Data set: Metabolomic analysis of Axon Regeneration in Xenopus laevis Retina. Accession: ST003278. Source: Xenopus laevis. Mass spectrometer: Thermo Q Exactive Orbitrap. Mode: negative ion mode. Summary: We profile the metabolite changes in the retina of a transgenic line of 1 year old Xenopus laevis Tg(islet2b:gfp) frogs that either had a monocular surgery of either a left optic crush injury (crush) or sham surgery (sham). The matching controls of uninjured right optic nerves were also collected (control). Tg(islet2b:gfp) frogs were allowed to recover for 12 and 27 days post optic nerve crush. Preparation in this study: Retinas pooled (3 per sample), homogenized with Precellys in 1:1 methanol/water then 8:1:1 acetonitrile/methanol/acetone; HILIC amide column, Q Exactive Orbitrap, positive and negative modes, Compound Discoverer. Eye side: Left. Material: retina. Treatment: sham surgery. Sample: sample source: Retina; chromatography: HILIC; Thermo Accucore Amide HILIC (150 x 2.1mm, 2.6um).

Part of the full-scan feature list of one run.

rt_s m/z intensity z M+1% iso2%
117 87.721 2.1e3 - - -
117 158.870 1.9e3 - - -
117 231.829 1.5e3 - - -
118 201.821 2.1e4 - - -
118 789.479 2.4e3 - - -
118 268.777 1.8e3 - - -
118 189.892 1.5e3 - - -
119 208.786 3.7e4 - - -
119 231.810 2.1e4 - - -
119 233.808 1.9e4 - - -
119 144.893 7.0e3 - - -
119 235.805 6.1e3 - - -
119 210.783 5.9e3 - - -
119 251.787 5.6e3 - - -
119 249.789 4.9e3 - - -
119 216.818 2.5e3 - - -
119 190.842 2.0e3 - - -
119 135.912 1.6e3 - - -
120 124.923 3.7e4 - - -
120 78.918 2.8e4 - - -
120 80.916 2.8e4 - - -
120 93.007 2.2e4 - - -
120 311.698 9.2e3 - - -
120 98.906 5.9e3 - - -
120 253.784 3.5e3 - - -
120 264.765 3.3e3 - - -
120 87.720 2.8e3 - - -
120 102.901 2.1e3 - - -
121 309.700 2.9e3 - - -
122 187.894 3.6e3 - - -
122 327.660 2.2e3 - - -
122 281.715 1.8e3 - - -
122 142.855 1.7e3 - - -
123 283.710 2.6e4 - - -
123 226.761 2.1e4 - - -
123 289.703 2.1e4 - - -
123 199.823 1.6e4 - - -
123 164.004 1.4e4 - - -
123 203.819 1.1e4 - - -
123 313.696 9.7e3 - - -
123 250.739 8.9e3 - - -
123 331.655 7.2e3 - - -
123 188.844 6.7e3 - - -
123 252.737 5.6e3 - - -
123 186.846 4.4e3 - - -
123 121.912 2.1e3 - - -
123 254.734 1.9e3 - - -
124 82.971 3.8e4 - - -
124 182.810 3.1e4 - - -
124 201.821 2.6e4 - - -
124 196.811 2.5e4 - - -
124 237.765 1.7e4 - - -
124 135.970 1.3e4 - - -
124 301.769 6.6e3 - - -
124 329.657 6.6e3 - - -
124 299.772 5.9e3 - - -
124 248.741 5.2e3 - - -
124 202.796 4.8e3 - - -
124 303.767 4.8e3 - - -
124 291.700 4.2e3 - - -
124 270.751 4.1e3 - - -
124 315.694 3.9e3 - - -
124 146.891 3.8e3 - - -
124 262.767 3.5e3 - - -
124 255.016 2.8e3 - - -
124 197.923 1.8e3 - - -
124 272.749 1.5e3 - - -
127 139.896 2.6e3 - - -
127 132.869 2.5e3 - - -
127 165.902 2.5e3 - - -
127 290.755 1.9e3 - - -
128 82.953 2.6e4 - - -
129 187.861 2.7e4 - - -
129 87.720 1.9e3 - - -
131 107.993 2.3e4 - - -
131 89.023 1.8e3 - - -
133 186.001 3.3e4 - - -
133 269.746 2.9e4 - - -
133 316.948 1.5e4 - - -
133 146.938 1.2e4 - - -
133 114.016 1.1e4 - - -
133 271.744 1.0e4 - - -
133 105.959 9.0e3 - - -
133 264.935 9.0e3 - - -
133 195.806 7.8e3 - - -
133 351.911 7.8e3 - - -
133 349.913 5.7e3 - - -
133 238.932 5.3e3 - - -
133 188.844 5.1e3 - - -
133 267.953 4.3e3 - - -
133 117.018 4.3e3 - - -
133 288.088 4.2e3 - - -
133 144.853 4.1e3 - - -
133 169.849 4.0e3 - - -
133 353.909 3.9e3 - - -
133 179.840 3.6e3 - - -
133 156.056 3.3e3 - - -
133 231.071 3.3e3 - - -
133 265.148 3.0e3 - - -
133 146.907 2.8e3 - - -
133 332.123 2.7e3 - - -
133 87.725 2.6e3 - - -
133 214.820 2.5e3 - - -
133 181.837 2.5e3 - - -
133 197.800 2.3e3 - - -
133 87.723 2.3e3 - - -
133 150.002 2.1e3 - - -
133 145.949 2.0e3 - - -
133 266.762 1.5e3 - - -
134 212.979 3.8e4 - - -
134 126.921 3.7e4 - - -
134 139.001 3.6e4 - - -
134 128.959 3.5e4 - - -
134 252.014 3.3e4 1 12 91
134 124.923 3.1e4 - - -
134 137.008 3.0e4 - - -
134 107.993 2.8e4 - - -
134 248.960 2.7e4 - - -
134 158.846 2.6e4 - - -
134 259.816 1.8e4 - - -
134 78.918 1.8e4 - - -
134 129.975 1.7e4 - - -
134 144.991 1.6e4 - - -
134 172.867 1.2e4 - - -
134 102.956 1.1e4 - - -
134 235.926 1.0e4 - - -
134 196.946 9.8e3 - - -
134 834.509 7.3e3 1 63 -
134 332.922 6.8e3 - - -
134 422.230 6.8e3 - - -
134 258.916 5.4e3 - - -
134 245.947 5.1e3 - - -
134 251.787 4.6e3 - - -
134 311.169 4.5e3 - - -
134 400.910 3.5e3 - - -
134 250.112 3.4e3 - - -
134 177.844 3.1e3 - - -
134 167.851 3.1e3 - - -
134 172.941 2.0e3 - - -
134 92.927 1.5e3 - - -
134 88.003 1.5e3 - - -
135 186.001 2.6e4 - - -
135 203.819 8.4e3 - - -
135 156.056 3.2e3 - - -
135 339.200 3.1e3 - - -
135 148.904 2.5e3 - - -
135 171.831 1.6e3 - - -
135 233.827 1.4e3 - - -
141 265.750 2.3e4 - - -
141 186.001 2.3e4 - - -
141 107.993 1.3e4 - - -
141 194.988 1.0e4 - - -
141 129.975 9.4e3 - - -
141 78.918 8.9e3 - - -
141 125.898 4.6e3 - - -
141 87.721 2.4e3 - - -
141 174.864 1.7e3 - - -
141 152.001 1.7e3 - - -
141 240.855 1.6e3 - - -
142 225.796 3.1e4 1 13 22
142 196.811 2.9e4 - - -
142 139.001 2.6e4 - - -
142 182.810 2.3e4 - - -
142 201.821 1.4e4 - - -
142 159.869 1.4e4 - - -
142 235.926 1.1e4 - - -
142 300.097 1.1e4 - - -
142 316.948 1.0e4 - - -
142 146.938 9.0e3 - - -
142 222.830 6.8e3 - - -
142 214.880 6.5e3 - - -
142 125.899 6.3e3 - - -
142 247.749 4.3e3 - - -
142 180.878 3.5e3 - - -
142 215.138 2.9e3 - - -
142 181.837 2.8e3 - - -
142 318.087 2.7e3 - - -
142 387.078 2.2e3 - - -
142 368.084 2.1e3 - - -
142 127.896 2.0e3 - - -
142 273.742 1.5e3 - - -
142 181.860 1.5e3 - - -
143 198.808 3.8e4 1 10 -
143 128.959 2.8e4 - - -
143 186.103 2.1e4 - - -
143 248.961 2.0e4 - - -
143 158.846 1.9e4 - - -
143 170.870 1.8e4 - - -
143 123.901 1.6e4 - - -
143 189.931 1.5e4 - - -
143 220.814 1.4e4 - - -
143 218.817 1.4e4 - - -
143 172.867 1.3e4 - - -
143 197.803 1.1e4 - - -
143 191.855 9.4e3 - - -
143 314.113 9.2e3 - - -
143 114.016 8.9e3 - - -
143 307.961 8.0e3 - - -
143 179.902 5.6e3 - - -
143 118.004 5.6e3 - - -
143 192.928 5.3e3 - - -
143 126.880 4.4e3 - - -
143 301.770 4.0e3 - - -
143 258.819 3.8e3 - - -
143 166.004 3.1e3 - - -
143 163.846 2.9e3 - - -
143 179.841 2.8e3 - - -
143 835.512 2.5e3 - - -
143 87.721 2.1e3 - - -
143 149.010 2.1e3 - - -
143 275.824 2.0e3 - - -
143 392.192 1.9e3 - - -
143 146.907 1.9e3 - - -
143 219.845 1.8e3 - - -
143 154.923 1.5e3 - - -
144 137.008 2.8e4 - - -
144 231.932 1.7e4 - - -
144 146.965 5.0e3 - - -
144 201.122 2.8e3 - - -
144 336.859 1.4e3 - - -
145 180.972 3.9e4 - - -
145 180.899 2.1e4 - - -
145 84.950 1.8e4 - - -
145 129.975 1.4e4 - - -
145 264.935 8.0e3 - - -
145 224.827 7.7e3 - - -
145 182.896 6.3e3 - - -
145 325.185 5.0e3 - - -
145 172.091 4.7e3 - - -
145 117.018 4.4e3 - - -
145 145.941 4.1e3 - - -
145 195.816 3.9e3 - - -
145 170.944 3.9e3 - - -
145 115.003 3.6e3 - - -
145 225.897 3.2e3 - - -
145 128.877 3.2e3 - - -
145 141.867 3.0e3 - - -
145 157.862 2.7e3 - - -
145 130.957 2.6e3 - - -
145 116.927 2.3e3 - - -
145 197.889 2.3e3 - - -
145 299.866 2.3e3 - - -
145 161.875 2.2e3 - - -
145 143.864 1.9e3 - - -
145 171.831 1.8e3 - - -
145 194.924 1.6e3 - - -
145 257.919 1.5e3 - - -
145 520.911 1.5e3 - - -
145 131.035 1.4e3 - - -
145 110.933 1.4e3 - - -
146 139.001 2.2e4 - - -
146 178.977 1.1e4 - - -
146 173.084 6.0e3 - - -
146 789.464 2.3e3 - - -
147 107.993 1.7e4 - - -
147 160.843 1.2e4 - - -
147 194.988 1.0e4 - - -
147 197.814 4.3e3 - - -
147 181.036 3.6e3 - - -
147 264.136 2.2e3 - - -
147 408.179 1.6e3 - - -
147 87.719 1.5e3 - - -
147 130.991 1.5e3 - - -
151 198.808 3.6e4 - - -
151 139.001 3.3e4 - - -
151 135.970 2.4e4 - - -
151 259.816 2.1e4 - - -
151 231.932 1.8e4 - - -
151 189.931 1.2e4 - - -
151 157.872 1.1e4 - - -
151 146.938 1.1e4 - - -
151 105.959 7.6e3 - - -
151 298.097 6.0e3 - - -
151 245.947 5.6e3 - - -
151 265.851 5.1e3 - - -
151 172.083 4.8e3 - - -
151 156.056 4.4e3 - - -
151 288.088 4.4e3 - - -
151 117.018 4.3e3 - - -
151 121.003 4.0e3 - - -
151 594.322 3.7e3 - - -
151 213.982 2.9e3 - - -
151 87.720 2.1e3 - - -
151 197.815 2.0e3 - - -
151 131.035 1.6e3 - - -
151 245.793 1.4e3 - - -
153 129.975 1.1e4 - - -
154 137.008 2.8e4 - - -
154 180.972 2.6e4 - - -
154 181.036 2.3e4 - - -
154 186.103 1.8e4 - - -
154 248.961 1.8e4 - - -
154 228.994 5.2e3 - - -
154 332.922 4.8e3 - - -
154 277.131 4.4e3 - - -
154 279.039 4.2e3 - - -
154 325.185 3.7e3 - - -
154 267.953 3.5e3 - - -
154 232.929 3.4e3 - - -
154 452.923 3.2e3 - - -
154 198.026 2.7e3 - - -
154 87.723 2.3e3 - - -
154 144.923 1.7e3 - - -
154 436.072 1.4e3 - - -
154 135.912 1.4e3 - - -
155 144.991 1.3e4 - - -
155 194.988 1.3e4 - - -
159 190.928 2.6e4 - - -
159 180.972 2.2e4 - - -
159 128.959 2.2e4 - - -
159 137.008 2.1e4 - - -
159 189.931 9.6e3 - - -
159 316.948 7.5e3 - - -
159 327.024 2.8e3 - - -
159 297.869 2.6e3 - - -
159 121.943 2.0e3 - - -
160 271.006 4.0e3 - - -
162 171.007 2.7e4 - - -
162 162.982 2.6e4 - - -
162 173.084 9.9e3 - - -
162 138.005 5.8e3 - - -
162 203.018 5.7e3 - - -
162 195.805 5.3e3 - - -
162 231.071 5.0e3 - - -
162 218.103 4.2e3 - - -
162 156.056 3.2e3 - - -
162 218.992 2.8e3 - - -
162 288.088 2.7e3 - - -
162 273.827 1.9e3 - - -
162 438.243 1.7e3 - - -
163 135.970 1.5e4 - - -
163 105.018 6.2e3 - - -
163 110.999 4.6e3 - - -
163 107.985 2.8e3 - - -
163 459.177 1.7e3 - - -
164 88.003 2.5e3 - - -
164 296.982 2.1e3 - - -
164 131.989 1.9e3 - - -
165 190.928 3.1e4 - - -
165 181.036 2.5e4 1 8 -
165 102.956 2.1e4 - - -
165 180.899 1.7e4 - - -
165 189.931 1.5e4 - - -
165 172.867 1.1e4 - - -
165 118.013 1.1e4 - - -
165 124.923 1.0e4 - - -
165 130.956 8.6e3 - - -
165 173.004 8.0e3 - - -
165 78.918 7.4e3 - - -
165 167.931 6.3e3 - - -
165 104.953 5.8e3 - - -
165 182.896 5.3e3 - - -
165 197.963 4.7e3 - - -
165 265.148 4.5e3 - - -
165 135.004 4.2e3 - - -
165 192.928 4.1e3 - - -
165 215.868 4.0e3 - - -
165 92.927 3.9e3 - - -
165 279.039 3.4e3 - - -
165 89.023 3.4e3 - - -
165 289.068 3.3e3 - - -
165 171.870 3.3e3 - - -
165 150.941 2.8e3 - - -
165 208.987 2.8e3 - - -
165 75.007 2.3e3 - - -
165 789.495 2.2e3 - - -
165 219.090 2.2e3 - - -
165 172.941 2.2e3 - - -
165 301.769 2.0e3 - - -
165 157.967 2.0e3 - - -
165 205.842 1.9e3 - - -
165 194.924 1.9e3 - - -
165 98.906 1.8e3 - - -
165 520.910 1.8e3 - - -
165 186.864 1.7e3 - - -
165 210.071 1.5e3 - - -
166 196.947 8.9e3 - - -
166 325.185 6.8e3 - - -
166 298.943 6.6e3 - - -
166 311.169 4.8e3 - - -
166 224.983 2.1e3 - - -
166 209.004 2.1e3 - - -
167 198.808 3.9e4 1 13 -
167 421.227 3.5e4 1 28 5
167 180.972 3.4e4 - - -
167 137.008 3.0e4 - - -
167 209.833 2.7e4 - - -
167 186.103 2.3e4 - - -
167 248.961 2.0e4 - - -
167 189.858 1.8e4 - - -
167 129.975 1.5e4 - - -
167 138.859 1.2e4 - - -
167 235.926 8.7e3 - - -
167 221.852 7.1e3 - - -
167 119.946 5.2e3 - - -
167 161.849 5.0e3 - - -
167 262.976 5.0e3 - - -
167 157.862 4.4e3 - - -
167 118.930 4.2e3 - - -
167 170.944 4.2e3 - - -
